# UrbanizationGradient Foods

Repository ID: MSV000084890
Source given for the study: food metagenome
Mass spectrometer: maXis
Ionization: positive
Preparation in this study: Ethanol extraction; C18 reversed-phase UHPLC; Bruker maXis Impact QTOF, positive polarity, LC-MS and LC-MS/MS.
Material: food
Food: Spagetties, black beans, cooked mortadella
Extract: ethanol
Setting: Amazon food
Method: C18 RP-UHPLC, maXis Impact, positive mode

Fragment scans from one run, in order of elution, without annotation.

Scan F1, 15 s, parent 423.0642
185.0426 (249); 203.0530 (593); 204.0573 (34); 365.1057 (999); 366.1092 (150)

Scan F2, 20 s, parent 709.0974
88.0763 (210); 365.1064 (77); 540.0010 (32); 622.0294 (999); 623.0312 (130)

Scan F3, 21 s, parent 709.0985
88.0767 (201); 365.1091 (51); 540.0081 (65); 622.0287 (999); 623.0338 (145); 624.0350 (31)

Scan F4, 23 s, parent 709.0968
88.0763 (209); 540.0134 (46); 622.0298 (999); 623.0359 (109); 624.0284 (34)

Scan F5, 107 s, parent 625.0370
477.9892 (41); 540.0053 (110); 558.0162 (36); 622.0284 (999); 623.0317 (212)

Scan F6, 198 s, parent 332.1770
95.0850 (69); 109.0613 (59); 112.0861 (58); 130.0323 (120); 142.0880 (126); 158.0632 (105); 169.0146 (52); 186.0602 (197); 186.1259 (181); 203.0837 (184); 217.0745 (116); 227.1571 (50); 245.1059 (999); 246.1119 (118)

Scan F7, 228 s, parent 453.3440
96.0823 (150); 113.1112 (107); 114.0921 (339); 115.0772 (48); 139.0058 (71); 209.1649 (512); 210.1722 (105); 226.1901 (177); 227.1763 (143); 228.1606 (119); 267.1212 (58); 322.2487 (517); 323.2528 (74); 339.2772 (130); 340.2602 (120); 435.3311 (739); 436.3358 (195); 437.3389 (92); 453.3419 (999)

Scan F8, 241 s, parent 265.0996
130.9956 (54); 152.0198 (55); 167.0600 (62); 171.1178 (55); 179.0360 (67); 189.9627 (73); 206.0837 (999); 207.0896 (268); 208.0970 (58); 219.0922 (178); 220.0975 (119); 221.0810 (61); 235.0865 (72); 247.0858 (484); 248.0871 (81); 265.0985 (840)

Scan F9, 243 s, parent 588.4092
123.0418 (22); 137.0570 (14); 195.0919 (14); 211.0936 (12); 283.1188 (19); 329.1570 (16); 331.9503 (14); 341.1747 (12); 345.1532 (17); 475.9948 (27); 558.0156 (139); 586.0428 (48); 588.4090 (999)

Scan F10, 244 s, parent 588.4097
139.0078 (42); 209.0808 (63); 271.1135 (57); 331.9558 (45); 475.9931 (48); 558.0152 (314); 559.0171 (46); 586.0524 (87); 588.4099 (999)

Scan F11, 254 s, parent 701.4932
644.0122 (46); 699.3099 (21); 701.4935 (999)

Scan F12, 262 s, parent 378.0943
123.0830 (36); 151.0856 (60); 152.0941 (999); 153.1019 (984); 154.1059 (109); 157.0155 (37); 162.0375 (37); 165.1012 (382); 181.0961 (424); 182.0990 (53); 183.1133 (700); 193.0985 (41); 194.1034 (156); 195.0598 (48); 211.0502 (58); 211.1072 (337); 212.1146 (256); 291.1148 (36)

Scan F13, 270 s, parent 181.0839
102.0338 (41); 108.0029 (318); 122.0058 (303); 130.0400 (70); 132.9976 (33); 138.9671 (79); 165.9780 (999); 166.9856 (73)

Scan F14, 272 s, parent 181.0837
108.0030 (324); 122.0063 (322); 130.0400 (79); 132.9983 (31); 138.9675 (87); 165.9780 (999); 166.9856 (63)

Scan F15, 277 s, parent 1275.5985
163.0604 (28); 523.1237 (76); 1275.5934 (999)

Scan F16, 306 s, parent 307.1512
107.0859 (49); 121.0620 (55); 123.0782 (78); 133.0992 (57); 157.0169 (46); 167.9945 (73); 203.1442 (78); 219.1753 (999); 220.1770 (264); 235.1288 (50)

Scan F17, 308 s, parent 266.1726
95.0849 (42); 105.0699 (50); 109.0659 (61); 123.0844 (69); 131.0829 (43); 161.0953 (48); 173.0401 (43); 203.1460 (205); 204.1447 (88); 219.1748 (999); 220.1753 (151); 221.1817 (47); 238.1405 (42)

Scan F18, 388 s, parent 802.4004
122.0624 (75); 123.0423 (76); 140.0702 (222); 152.0732 (71); 197.0797 (92); 209.0797 (62); 220.0383 (121); 223.0974 (67); 253.1031 (67); 267.1245 (70); 294.0761 (98); 325.1299 (71); 335.2646 (63); 337.2755 (782); 338.2788 (308); 350.1429 (100); 357.1403 (66); 455.2160 (60); 498.2576 (69); 538.2882 (196); 539.2935 (102); 556.3019 (999); 557.3047 (505); 558.3066 (80); 586.3126 (127); 587.3200 (80); 604.3223 (100); 784.3922 (60)

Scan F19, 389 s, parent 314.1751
97.0635 (30); 103.0545 (233); 112.0734 (38); 131.0492 (999); 132.0535 (83); 135.0445 (50); 138.0909 (173); 141.0722 (64); 149.0630 (37); 161.0590 (274); 169.0642 (196); 197.0588 (41); 227.0679 (114); 314.1755 (86)

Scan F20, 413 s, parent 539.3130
86.0956 (46); 104.1072 (300); 123.0419 (63); 146.9829 (136); 184.0731 (68); 193.0840 (32); 337.2727 (102); 483.2486 (999); 484.2549 (136); 537.3047 (107)

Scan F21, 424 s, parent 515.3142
86.0967 (50); 104.1076 (302); 113.0612 (33); 123.0427 (49); 123.0797 (42); 146.9823 (205); 184.0710 (73); 197.0793 (51); 263.2393 (42); 313.2741 (189); 314.2788 (40); 459.2499 (999); 460.2523 (127); 478.3341 (48)

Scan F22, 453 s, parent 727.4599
89.0595 (10); 121.0620 (8); 123.0418 (18); 133.0896 (10); 137.0582 (7); 165.0517 (6); 179.0707 (8); 179.1058 (6); 181.0818 (6); 184.0730 (23); 193.0828 (6); 197.0765 (9); 209.0785 (18); 210.0834 (5); 237.1068 (8); 239.0937 (9); 251.0923 (7); 251.1252 (7); 255.1196 (6); 311.1478 (12); 323.1434 (5); 335.1443 (6); 357.1555 (6); 367.1714 (7); 369.1889 (8); 401.1831 (6); 725.3740 (6); 727.4612 (999)

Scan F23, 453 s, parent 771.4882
123.0409 (26); 163.0701 (7); 165.0900 (9); 177.0898 (10); 181.0836 (19); 184.0749 (29); 193.0804 (12); 193.1176 (8); 195.0987 (12); 197.0789 (22); 209.0781 (13); 219.1023 (8); 237.1123 (9); 251.1263 (12); 253.1047 (11); 267.1224 (15); 277.1361 (8); 283.1142 (12); 295.1545 (13); 337.2758 (8); 341.3176 (7); 343.1765 (10); 385.1886 (10); 401.1926 (8); 413.1885 (9); 425.2054 (9); 525.3651 (8); 771.4880 (999)

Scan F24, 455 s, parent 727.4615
121.0267 (6); 123.0411 (23); 133.0850 (13); 137.0582 (8); 179.1028 (7); 181.0847 (8); 184.0736 (30); 193.0874 (8); 195.0996 (8); 197.0829 (11); 209.0771 (22); 211.0956 (7); 223.0958 (7); 279.1172 (6); 295.1575 (8); 309.1308 (7); 325.1629 (11); 341.3080 (7); 357.1470 (7); 367.1701 (10); 369.1523 (9); 369.1907 (7); 383.1743 (6); 385.1838 (11); 397.1826 (10); 403.1918 (7); 725.4045 (10); 727.4622 (999)

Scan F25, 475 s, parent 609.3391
123.0407 (85); 123.0801 (41); 137.0580 (56); 173.0731 (52); 179.0657 (24); 195.1002 (29); 197.0801 (53); 203.1065 (26); 207.1001 (30); 209.0806 (33); 211.0948 (42); 221.1142 (30); 237.1116 (57); 255.1248 (47); 267.1232 (32); 281.1360 (26); 285.1299 (29); 293.1352 (31); 295.1155 (44); 295.1550 (38); 307.1558 (33); 313.1281 (25); 323.1455 (60); 323.1897 (25); 353.1586 (33); 467.3714 (42); 607.3192 (60); 609.3408 (999)

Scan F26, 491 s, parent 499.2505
109.1014 (161); 121.0634 (163); 123.0423 (999); 123.0798 (190); 137.0568 (553); 165.0900 (209); 177.0906 (242); 179.0682 (255); 179.1027 (149); 181.0838 (410); 184.0763 (149); 193.0830 (280); 197.0762 (157); 209.0790 (297); 223.0945 (302); 235.1328 (155); 237.1078 (465); 253.1071 (262); 255.1222 (178); 265.1025 (149); 283.1148 (160); 293.1355 (197); 295.1516 (146); 298.2759 (176); 309.1654 (140); 311.1495 (144); 323.1427 (179); 367.1728 (205)

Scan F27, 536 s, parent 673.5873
123.0417 (245); 137.0582 (219); 179.0690 (79); 181.0857 (114); 183.0638 (78); 193.0836 (83); 195.0989 (82); 197.0792 (146); 209.0786 (185); 223.0945 (87); 237.1096 (154); 251.1246 (110); 253.1038 (94); 267.1203 (100); 271.1166 (119); 295.1144 (77); 326.3062 (307); 329.1578 (200); 341.1596 (87); 345.1508 (133); 348.2871 (999); 349.2376 (78); 349.2908 (211); 357.1523 (90); 369.1496 (79); 369.1883 (87); 397.1830 (82); 401.1794 (90)

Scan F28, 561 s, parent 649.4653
123.0410 (84); 137.0576 (60); 179.0688 (36); 181.0837 (62); 193.0858 (23); 195.0998 (29); 197.0792 (75); 209.0788 (59); 211.0964 (30); 223.0955 (29); 237.1108 (30); 255.1260 (28); 264.2698 (47); 267.1226 (30); 271.1189 (27); 295.1514 (23); 307.1511 (26); 309.1375 (23); 311.1473 (26); 323.1452 (36); 329.1577 (56); 341.1573 (47); 345.1497 (26); 351.1400 (35); 403.1919 (31); 647.4470 (26); 647.4829 (24); 649.4675 (999)

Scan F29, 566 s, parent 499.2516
123.0423 (999); 123.0800 (167); 137.0575 (492); 165.0527 (239); 165.0908 (166); 177.0889 (203); 179.0686 (285); 181.0830 (591); 193.0842 (158); 195.1007 (345); 197.0786 (373); 209.0791 (312); 221.1165 (180); 223.0950 (319); 235.1322 (215); 237.1102 (698); 239.0907 (169); 251.1241 (378); 253.1067 (202); 255.1225 (357); 267.1192 (243); 279.1546 (175); 295.1181 (170); 295.1544 (196); 309.1704 (264); 311.1452 (172); 369.1892 (160); 497.2769 (276)

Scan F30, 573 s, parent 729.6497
184.0739 (214); 339.2903 (32); 354.3376 (145); 355.3413 (36); 376.3198 (999); 377.3226 (239); 378.3258 (33)

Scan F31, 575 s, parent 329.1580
102.0935 (42); 107.0855 (71); 109.1032 (43); 113.0599 (36); 121.0624 (67); 121.1015 (49); 123.0429 (113); 123.0797 (99); 130.1240 (48); 137.0568 (37); 144.1376 (30); 159.1169 (34); 165.0938 (39); 177.0924 (32); 179.1061 (31); 181.0838 (36); 183.0635 (92); 197.0790 (95); 224.0992 (37); 255.1199 (108); 284.2966 (189); 285.2984 (283); 286.3076 (34); 298.9879 (33); 326.3434 (359); 327.3462 (999); 329.1545 (64)

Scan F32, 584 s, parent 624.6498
312.3273 (999); 313.3306 (216); 622.0302 (224); 623.0330 (43)

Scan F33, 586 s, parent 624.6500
312.3272 (691); 313.3307 (157); 477.9909 (46); 540.0075 (114); 558.0172 (37); 622.0294 (999); 623.0328 (195)

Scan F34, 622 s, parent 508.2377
95.0860 (38); 109.1014 (55); 123.1177 (34); 137.0416 (39); 155.0890 (40); 157.1048 (44); 167.0899 (48); 199.9666 (32); 207.1205 (32); 225.1305 (87); 261.2231 (36); 295.2098 (999); 296.2129 (217); 297.2091 (49); 341.2509 (213); 342.2545 (58)

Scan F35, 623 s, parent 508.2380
95.0862 (33); 109.1012 (39); 167.0891 (46); 171.1204 (31); 183.1211 (36); 225.1315 (77); 261.2212 (39); 295.2095 (999); 296.2129 (208); 297.2083 (58); 341.2516 (245); 342.2550 (60)

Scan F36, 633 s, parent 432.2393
109.1016 (32); 149.0963 (34); 151.0754 (64); 163.1117 (69); 165.0548 (35); 165.0912 (368); 166.0942 (57); 166.9860 (72); 167.0711 (118); 167.9940 (999); 168.9964 (79); 169.9903 (86); 177.0909 (77); 191.1069 (49); 193.0850 (31); 205.1231 (49); 429.3733 (36); 432.2398 (684)

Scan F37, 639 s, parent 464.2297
109.1024 (33); 123.0410 (32); 123.1170 (38); 167.9935 (170); 179.9937 (56); 207.0324 (32); 207.9890 (999); 208.9916 (127); 209.9849 (118); 210.1026 (51); 211.1066 (40); 299.0600 (39); 348.1840 (34); 376.1765 (33); 408.1904 (30); 418.1878 (414); 419.1900 (125); 420.1833 (64)

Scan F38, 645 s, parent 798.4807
109.1017 (45); 123.0417 (40); 135.1183 (31); 167.9942 (999); 168.9962 (89); 169.9902 (128); 193.0843 (39); 197.0798 (37); 211.0921 (32); 237.1122 (38); 255.1184 (30); 259.2034 (56); 335.2596 (30); 337.2727 (152); 338.2759 (41); 351.2541 (36); 427.1980 (31); 613.4849 (35); 780.4703 (267); 781.4756 (160); 782.4693 (56); 798.4813 (221)

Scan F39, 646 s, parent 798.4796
95.0849 (36); 121.1022 (32); 123.0425 (57); 123.0813 (37); 167.9941 (999); 168.9956 (114); 169.9904 (83); 181.0853 (38); 193.0832 (32); 197.0773 (36); 237.1089 (32); 255.1200 (33); 259.2055 (49); 277.2159 (58); 333.2455 (34); 337.2760 (216); 338.2799 (44); 351.2533 (54); 780.4666 (208); 781.4754 (141); 782.4764 (57); 798.4772 (236)

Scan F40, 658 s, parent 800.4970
167.9937 (999); 168.9962 (93); 169.9896 (90); 279.2327 (57); 335.2614 (35); 337.2757 (93); 353.2708 (38); 782.4838 (223); 783.4884 (119); 784.4895 (61); 800.4966 (167)

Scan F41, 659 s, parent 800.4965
167.9939 (999); 168.9959 (114); 169.9898 (87); 279.2347 (41); 337.2743 (91); 782.4855 (200); 783.4886 (112); 784.4872 (55); 800.4956 (136)

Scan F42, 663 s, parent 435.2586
95.0855 (41); 109.1007 (38); 166.9854 (59); 167.9938 (999); 168.9966 (97); 169.9899 (98); 435.2600 (295)

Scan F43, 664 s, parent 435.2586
166.9857 (73); 167.9937 (999); 168.9964 (117); 169.9895 (96); 435.2581 (250)

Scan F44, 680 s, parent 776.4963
123.0409 (42); 123.0847 (32); 167.9937 (999); 168.9965 (61); 169.9896 (95); 184.0735 (806); 185.0776 (41); 209.0817 (32); 261.2227 (49); 279.2302 (53); 313.2745 (209); 314.2782 (54); 335.2612 (54); 353.2678 (38); 758.4859 (190); 759.4901 (125); 760.4801 (67); 776.4915 (146)

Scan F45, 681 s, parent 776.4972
167.9940 (999); 168.9967 (83); 169.9891 (79); 184.0738 (656); 261.2238 (31); 313.2747 (147); 314.2785 (47); 353.2689 (41); 428.2053 (36); 758.4855 (237); 759.4885 (153); 760.4898 (69); 776.4937 (168)

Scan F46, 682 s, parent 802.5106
113.0960 (37); 123.0421 (53); 163.1502 (31); 167.9937 (999); 168.9954 (63); 169.9897 (83); 181.0835 (35); 279.2344 (36); 339.2900 (112); 353.2691 (45); 573.4892 (115); 574.4940 (53); 784.5008 (219); 785.5016 (116); 786.5111 (48); 802.5103 (163)

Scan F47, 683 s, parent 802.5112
123.0448 (45); 123.0808 (46); 135.1170 (38); 167.9939 (999); 168.9958 (102); 169.9888 (88); 279.2303 (70); 335.2615 (41); 337.2725 (32); 339.2928 (125); 340.2905 (36); 353.2719 (57); 573.4907 (135); 574.4914 (72); 617.5092 (35); 784.5011 (232); 785.5096 (132); 786.4994 (64); 802.5120 (157)

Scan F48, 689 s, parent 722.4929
439.2042 (153); 440.2084 (40); 495.2667 (834); 496.2701 (265); 497.2719 (39); 551.3295 (999); 552.3334 (365); 553.3364 (74); 607.3917 (952); 608.3943 (402); 609.3967 (96); 663.4541 (676); 664.4569 (311); 665.4586 (60); 685.4366 (92)

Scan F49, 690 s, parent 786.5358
122.0961 (62); 124.0872 (999); 125.0603 (38); 125.0896 (111); 184.0752 (41); 439.2039 (51); 495.2669 (384); 496.2697 (113); 551.3303 (468); 552.3324 (149); 553.3381 (42); 607.3931 (464); 608.3927 (241); 609.3953 (47); 663.4539 (432); 664.4559 (223); 665.4609 (59)

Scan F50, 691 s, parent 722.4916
439.2045 (160); 440.2068 (43); 495.2669 (882); 496.2707 (287); 497.2738 (47); 551.3292 (999); 552.3323 (356); 553.3362 (77); 607.3914 (933); 608.3956 (385); 609.3982 (84); 663.4539 (646); 664.4572 (298); 665.4605 (80); 685.4365 (78)

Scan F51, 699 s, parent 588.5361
97.0657 (68); 113.0606 (41); 123.0423 (56); 123.0812 (52); 123.1165 (54); 124.0861 (80); 130.1627 (41); 132.1043 (43); 151.1489 (50); 181.0825 (75); 209.0816 (43); 217.1032 (75); 306.2794 (700); 307.2827 (141); 308.2955 (999); 309.2977 (234); 310.3085 (145); 324.2882 (185); 325.2936 (57); 326.3069 (342); 327.3083 (74); 329.1577 (51); 413.9794 (42); 475.9941 (53); 558.0167 (397); 559.0186 (81); 573.5527 (68); 586.0457 (115)

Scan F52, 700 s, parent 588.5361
97.0661 (67); 109.1028 (64); 113.0596 (56); 123.0423 (152); 123.0826 (69); 124.0874 (97); 151.1501 (79); 163.1117 (56); 179.1044 (50); 217.1052 (98); 295.1562 (64); 306.2799 (904); 307.2830 (184); 308.2941 (999); 309.2987 (234); 310.3110 (136); 324.2929 (151); 325.2955 (77); 326.3051 (281); 327.3109 (79); 329.1571 (125); 455.9845 (74); 475.9965 (106); 517.4666 (97); 558.0172 (584); 559.0156 (86); 573.5602 (94); 586.0485 (146)

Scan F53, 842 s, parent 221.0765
97.9711 (58); 109.0118 (73); 123.0834 (41); 136.0221 (144); 150.0386 (372); 152.0332 (43); 177.0491 (825); 178.0542 (61); 221.0759 (999)
